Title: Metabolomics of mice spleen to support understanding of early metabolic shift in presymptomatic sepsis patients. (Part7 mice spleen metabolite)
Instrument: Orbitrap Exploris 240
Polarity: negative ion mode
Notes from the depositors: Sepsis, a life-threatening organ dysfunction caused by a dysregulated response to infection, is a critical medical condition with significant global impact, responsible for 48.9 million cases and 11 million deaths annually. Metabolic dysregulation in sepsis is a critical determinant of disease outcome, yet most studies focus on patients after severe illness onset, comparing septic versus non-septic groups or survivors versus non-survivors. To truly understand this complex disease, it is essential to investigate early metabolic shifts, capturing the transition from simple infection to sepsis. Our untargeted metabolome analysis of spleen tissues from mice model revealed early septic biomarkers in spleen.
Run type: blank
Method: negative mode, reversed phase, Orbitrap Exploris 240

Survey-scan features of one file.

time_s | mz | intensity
331 | 112.986 | 2.3e6
331 | 172.122 | 1.7e6
331 | 617.298 | 1.7e6
331 | 231.932 | 1.5e6
331 | 187.942 | 1.3e6
331 | 68.996 | 1.3e6
331 | 318.052 | 1.2e6
331 | 308.024 | 1.0e6
331 | 558.161 | 9.2e5
331 | 434.139 | 7.7e5
331 | 273.055 | 6.7e5
331 | 400.178 | 5.6e5
331 | 475.983 | 5.5e5
331 | 297.995 | 4.8e5
331 | 461.220 | 4.6e5
331 | 512.156 | 3.9e5
331 | 442.173 | 3.8e5
331 | 89.024 | 3.6e5
331 | 299.992 | 3.3e5
331 | 363.050 | 3.3e5
331 | 326.060 | 2.5e5
331 | 296.987 | 2.4e5
331 | 263.026 | 2.3e5
331 | 513.162 | 2.2e5
331 | 315.049 | 2.0e5
331 | 321.001 | 1.9e5
331 | 376.011 | 1.9e5
331 | 232.931 | 1.7e5
331 | 359.055 | 1.7e5
331 | 457.146 | 1.5e5
331 | 548.132 | 1.5e5
331 | 298.984 | 1.4e5
331 | 255.044 | 1.2e5
331 | 188.941 | 1.2e5
331 | 766.039 | 1.1e5
331 | 557.154 | 1.1e5
331 | 288.091 | 1.1e5
331 | 335.043 | 1.1e5
331 | 154.089 | 1.1e5
331 | 591.107 | 1.0e5
332 | 443.162 | 7.3e5
332 | 307.016 | 6.2e5
332 | 385.032 | 2.5e5
332 | 309.013 | 1.9e5
332 | 316.038 | 1.8e5
332 | 463.983 | 1.8e5
332 | 386.039 | 1.7e5
332 | 331.030 | 1.6e5
332 | 143.935 | 1.3e5
332 | 330.022 | 1.3e5
332 | 349.868 | 1.1e5
332 | 171.116 | 1.1e5
332 | 262.018 | 9.9e4
333 | 126.881 | 3.8e5
333 | 102.949 | 3.7e5
333 | 431.037 | 1.5e5
333 | 160.842 | 5.9e5
333 | 162.839 | 5.8e5
333 | 164.836 | 2.2e5
333 | 187.861 | 1.9e5
333 | 170.833 | 1.8e5
333 | 256.955 | 1.3e5
333 | 238.858 | 1.2e5
335 | 219.845 | 2.8e5
337 | 231.871 | 1.2e5
339 | 656.715 | 1.2e5
342 | 221.843 | 1.8e5
344 | 215.869 | 1.8e6
344 | 125.873 | 1.6e6
344 | 217.866 | 1.1e6
344 | 207.837 | 7.0e5
344 | 227.894 | 6.0e5
344 | 100.934 | 3.0e5
344 | 163.847 | 2.8e5
344 | 197.902 | 2.6e5
344 | 197.808 | 1.3e5
344 | 187.873 | 1.3e5
344 | 213.873 | 1.1e5
345 | 127.870 | 1.0e6
345 | 205.840 | 6.6e5
345 | 161.850 | 2.7e5
345 | 209.834 | 2.1e5
347 | 135.902 | 1.7e6
347 | 119.908 | 1.2e5
347 | 195.811 | 1.2e5
347 | 223.902 | 1.1e5
351 | 229.874 | 2.9e5
351 | 511.793 | 1.1e5
353 | 199.899 | 1.0e5
357 | 225.897 | 1.9e6
357 | 252.916 | 1.1e5
359 | 102.949 | 3.6e5
360 | 146.939 | 1.1e6
363 | 157.872 | 1.9e5
377 | 125.873 | 1.5e6
378 | 293.884 | 1.3e5
378 | 303.912 | 1.3e5
378 | 301.914 | 2.3e5
378 | 311.943 | 2.0e5
378 | 291.885 | 1.4e5
381 | 89.024 | 3.1e5
388 | 125.873 | 1.5e6
390 | 112.986 | 1.6e6
392 | 238.875 | 2.3e5
393 | 125.873 | 1.5e6
393 | 129.867 | 1.6e5
394 | 228.846 | 1.9e5
395 | 183.848 | 3.4e5
395 | 170.871 | 3.3e5
395 | 155.874 | 3.1e5
395 | 172.868 | 2.3e5
395 | 185.845 | 2.2e5
395 | 168.836 | 1.1e5
396 | 189.858 | 1.4e5
396 | 172.830 | 1.1e5
401 | 158.908 | 1.0e5
401 | 125.873 | 1.6e6
401 | 135.902 | 1.6e6
401 | 127.870 | 9.9e5
401 | 201.889 | 3.1e5
401 | 224.895 | 2.3e5
401 | 148.879 | 2.2e5
401 | 219.863 | 1.9e5
401 | 203.886 | 1.8e5
401 | 157.899 | 1.4e5
401 | 248.904 | 1.4e5
401 | 230.843 | 1.2e5
401 | 289.934 | 1.0e5
402 | 167.928 | 3.7e5
410 | 233.861 | 1.5e5
410 | 186.114 | 3.7e5
412 | 100.934 | 1.4e6
412 | 119.908 | 2.7e5
412 | 142.914 | 1.8e5
412 | 279.906 | 1.3e5
412 | 163.897 | 1.1e5
412 | 150.877 | 1.1e5
412 | 115.921 | 1.1e5
412 | 186.904 | 1.1e5
413 | 153.900 | 1.4e5
414 | 289.141 | 1.2e5
415 | 149.887 | 1.9e5
417 | 68.996 | 1.1e6
419 | 112.986 | 2.4e6
420 | 248.887 | 1.3e5
421 | 173.082 | 2.7e5
422 | 244.985 | 1.9e5
422 | 180.989 | 1.1e5
423 | 243.890 | 1.9e5
431 | 239.093 | 1.3e5
434 | 102.949 | 3.1e5
434 | 138.020 | 8.9e5
434 | 298.943 | 6.2e5
434 | 211.098 | 1.4e5
435 | 183.005 | 1.2e5
436 | 322.941 | 1.3e5
436 | 289.906 | 1.2e5
436 | 309.963 | 9.1e5
436 | 299.935 | 6.9e5
437 | 187.098 | 2.2e6
437 | 339.956 | 7.8e5
437 | 223.028 | 5.1e5
437 | 329.927 | 4.3e5
437 | 241.039 | 1.8e5
437 | 331.924 | 1.7e5
437 | 352.933 | 1.0e5
439 | 68.996 | 1.3e6
440 | 171.103 | 5.9e5
440 | 348.051 | 1.6e5
440 | 338.023 | 1.4e5
442 | 214.145 | 1.8e5
443 | 412.207 | 1.5e6
443 | 361.209 | 9.7e5
443 | 344.219 | 8.4e5
443 | 298.214 | 5.3e5
443 | 334.190 | 5.1e5
443 | 253.192 | 3.1e5
443 | 357.197 | 1.5e5
444 | 236.096 | 2.8e5
444 | 255.062 | 1.0e5
444 | 223.028 | 8.7e5
444 | 385.961 | 4.5e5
444 | 241.039 | 2.0e5
444 | 287.198 | 2.0e5
444 | 375.933 | 1.5e5
444 | 224.027 | 1.1e5
446 | 309.101 | 3.5e5
450 | 165.979 | 2.3e5
450 | 201.113 | 3.0e5
454 | 228.160 | 2.5e5
455 | 250.976 | 2.7e5
455 | 134.987 | 1.5e5
456 | 345.155 | 1.2e5
458 | 309.101 | 2.9e5
460 | 299.198 | 3.6e5
461 | 215.129 | 3.3e5
461 | 431.229 | 2.0e5
462 | 100.934 | 1.4e6
462 | 329.085 | 1.1e5
464 | 242.176 | 2.0e6
464 | 387.099 | 1.7e5
464 | 199.134 | 1.5e5
464 | 112.986 | 3.5e6
464 | 413.975 | 9.9e5
464 | 297.047 | 7.1e5
464 | 403.945 | 2.6e5
464 | 281.027 | 1.9e5
464 | 298.047 | 1.3e5
464 | 405.943 | 1.1e5
466 | 426.968 | 1.0e5
468 | 459.981 | 2.2e5
469 | 316.948 | 1.2e5
470 | 383.982 | 5.8e6
470 | 373.953 | 2.4e6
470 | 396.960 | 5.4e5
470 | 381.987 | 3.5e5
470 | 451.970 | 2.4e5
470 | 363.924 | 1.3e5
470 | 370.003 | 1.3e5
470 | 447.980 | 1.2e5
470 | 365.922 | 1.2e5
470 | 427.990 | 1.1e5
470 | 355.029 | 1.1e5
470 | 400.972 | 1.0e5
470 | 462.877 | 1.3e5
472 | 134.895 | 9.9e4
477 | 618.764 | 2.0e5
478 | 293.176 | 6.4e5
478 | 428.070 | 1.9e5
478 | 438.099 | 1.5e5
481 | 207.139 | 8.7e5
481 | 144.923 | 5.7e5
481 | 239.129 | 2.7e5
481 | 384.161 | 1.5e5
481 | 99.926 | 1.2e5
481 | 331.249 | 2.7e5
481 | 473.996 | 1.3e5
483 | 146.939 | 1.2e6
483 | 429.988 | 1.9e5
483 | 419.959 | 1.5e5
483 | 472.834 | 5.0e5
483 | 243.160 | 1.7e5
483 | 443.831 | 1.1e5
485 | 601.324 | 1.3e5
487 | 390.044 | 3.3e5
487 | 380.015 | 2.9e5
487 | 344.038 | 1.9e5
487 | 334.010 | 1.8e5
487 | 362.049 | 1.3e5
487 | 227.165 | 1.2e5
487 | 382.012 | 1.1e5
487 | 394.085 | 1.0e5
487 | 346.054 | 1.3e5
487 | 336.025 | 1.1e5
489 | 219.951 | 9.9e4
489 | 253.919 | 1.5e5
489 | 620.764 | 1.1e5
491 | 186.904 | 1.3e5
491 | 125.873 | 1.2e6
491 | 119.908 | 1.9e5
494 | 194.082 | 3.1e5
495 | 248.904 | 2.8e5
495 | 540.822 | 2.1e5
495 | 378.918 | 1.1e5
496 | 129.976 | 1.0e5
497 | 458.001 | 2.6e6
497 | 447.972 | 8.1e5
497 | 470.979 | 2.2e5
497 | 456.006 | 1.5e5
497 | 525.989 | 1.0e5
501 | 242.944 | 1.8e5
501 | 542.822 | 1.1e5
501 | 183.848 | 1.9e5
501 | 534.805 | 1.4e5
502 | 476.776 | 1.9e5
504 | 206.973 | 1.0e6
504 | 233.930 | 1.5e5
504 | 343.260 | 3.0e5
506 | 328.213 | 1.5e5
508 | 239.067 | 3.5e5
508 | 157.899 | 2.2e5
509 | 150.877 | 1.4e5
511 | 265.148 | 3.6e6
511 | 135.902 | 2.1e6
511 | 225.897 | 2.0e6
511 | 125.873 | 1.3e6
511 | 211.918 | 1.2e6
511 | 217.866 | 8.1e5
511 | 137.899 | 6.6e5
511 | 167.928 | 6.5e5
511 | 224.896 | 4.9e5
511 | 234.924 | 4.5e5
511 | 148.879 | 4.0e5
511 | 201.889 | 4.0e5
511 | 213.915 | 4.0e5
511 | 207.837 | 2.9e5
511 | 205.840 | 2.7e5
511 | 142.914 | 2.3e5
511 | 333.136 | 1.9e5
511 | 228.846 | 1.5e5
511 | 133.907 | 1.4e5
511 | 214.867 | 1.4e5
511 | 163.847 | 1.4e5
511 | 350.125 | 1.3e5
511 | 159.897 | 1.3e5
511 | 91.912 | 1.3e5
511 | 238.937 | 1.2e5
511 | 401.123 | 1.1e5
511 | 230.843 | 1.0e5
512 | 221.947 | 1.5e6
512 | 215.869 | 1.3e6
512 | 101.941 | 2.7e5
512 | 289.934 | 2.0e5
512 | 279.906 | 1.8e5
512 | 227.894 | 6.1e5
512 | 169.925 | 2.1e5
513 | 238.875 | 3.5e5
513 | 123.902 | 2.0e5
514 | 102.949 | 4.2e5
514 | 243.890 | 1.9e5
514 | 129.867 | 1.3e5
514 | 303.913 | 1.2e5
514 | 297.153 | 2.3e6
514 | 365.140 | 1.6e5
516 | 177.957 | 7.3e5
516 | 203.886 | 2.5e5
516 | 158.908 | 2.1e5
516 | 219.863 | 1.5e5
516 | 114.918 | 1.0e5
517 | 193.877 | 2.3e5
518 | 240.872 | 1.3e5
518 | 608.809 | 1.2e5
518 | 192.993 | 3.7e5
518 | 226.892 | 1.8e5
520 | 307.856 | 2.6e5
520 | 521.774 | 1.1e5
521 | 252.916 | 1.6e5
522 | 313.239 | 2.1e5
522 | 394.890 | 4.7e5
522 | 326.903 | 4.0e5
522 | 185.845 | 1.3e5
523 | 349.836 | 1.8e5
525 | 125.873 | 1.2e6
525 | 456.861 | 1.3e5
527 | 569.206 | 1.5e5
528 | 546.199 | 7.3e5
528 | 102.949 | 4.1e5
528 | 559.176 | 1.7e5
528 | 255.929 | 1.4e5
528 | 557.197 | 1.1e5
528 | 68.996 | 2.4e6
528 | 556.228 | 1.7e6
528 | 625.224 | 4.5e5
528 | 657.161 | 3.2e5
528 | 132.868 | 3.2e5
528 | 541.264 | 2.9e5
528 | 579.218 | 2.8e5
528 | 615.268 | 2.2e5
528 | 913.587 | 2.0e5
528 | 725.149 | 1.9e5
528 | 403.953 | 1.7e5
528 | 527.275 | 1.6e5
528 | 560.183 | 1.5e5
528 | 565.239 | 1.3e5
528 | 539.172 | 1.3e5
528 | 620.224 | 1.3e5
528 | 703.166 | 1.2e5
528 | 555.195 | 1.2e5
528 | 598.240 | 1.1e5
528 | 110.976 | 1.1e5
528 | 203.087 | 1.1e5
528 | 761.198 | 1.0e5
529 | 411.305 | 2.5e7
529 | 457.311 | 2.1e7
529 | 112.986 | 5.3e6
529 | 823.618 | 3.2e6
529 | 525.299 | 2.6e6
529 | 479.293 | 2.1e6
529 | 474.301 | 1.4e6
529 | 447.282 | 1.3e6
529 | 511.230 | 1.1e6
529 | 845.600 | 1.0e6
529 | 202.079 | 1.0e6
529 | 723.482 | 6.9e5
529 | 547.281 | 6.6e5
529 | 876.530 | 5.6e5
529 | 470.288 | 5.4e5
529 | 536.171 | 4.3e5
529 | 540.234 | 4.1e5
529 | 552.234 | 3.4e5
529 | 559.237 | 3.3e5
529 | 923.543 | 3.2e5
529 | 912.507 | 2.9e5
529 | 693.211 | 2.8e5
529 | 410.299 | 2.4e5
529 | 421.226 | 2.3e5
529 | 456.304 | 2.0e5
529 | 501.202 | 1.8e5
529 | 496.284 | 1.8e5
529 | 647.205 | 1.3e5
